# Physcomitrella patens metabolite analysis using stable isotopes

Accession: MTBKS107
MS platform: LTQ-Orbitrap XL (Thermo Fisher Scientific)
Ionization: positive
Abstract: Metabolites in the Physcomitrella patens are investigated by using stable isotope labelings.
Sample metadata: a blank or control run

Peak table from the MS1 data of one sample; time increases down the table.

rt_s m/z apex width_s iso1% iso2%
321 578.750 7.5e3 25 - -
321 233.979 7.3e3 14 - -
321 213.045 6.0e3 14 - -
321 216.946 5.4e3 11 - -
323 202.951 1.5e4 25 - -
323 104.512 1.5e4 20 - -
323 148.060 9.2e3 7 - -
323 170.982 4.9e3 14 - -
323 152.995 4.7e3 14 - -
324 107.013 2.1e4 99 - -
324 197.872 1.4e4 30 - -
324 177.987 7.2e3 48 - -
324 394.040 6.6e3 7 - -
324 141.982 5.1e3 18 - -
324 201.481 4.8e3 18 - -
326 443.048 3.9e4 11 - -
326 211.552 2.7e4 7 - -
326 343.123 2.4e4 9 - -
326 325.113 1.9e4 9 - -
326 109.022 1.5e4 12 - -
326 405.098 1.4e4 9 - -
326 275.993 1.4e4 9 - -
326 446.125 1.4e4 9 - -
326 427.076 1.3e4 7 - -
326 310.071 1.0e4 7 - -
326 437.346 9.5e3 116 - -
326 145.049 8.9e3 11 - -
328 275.009 4.1e4 12 - -
328 225.035 2.3e4 14 - -
328 293.019 1.6e4 11 - -
328 214.065 1.2e4 62 - -
328 348.070 7.8e3 70 - -
328 190.029 5.1e3 25 - -
330 251.034 5.5e4 14 - -
330 266.061 2.3e4 14 - -
330 131.011 1.3e4 90 - -
330 243.046 7.4e3 11 - -
330 130.159 6.8e3 25 - -
330 292.061 6.3e3 19 - -
330 143.048 6.1e3 26 - -
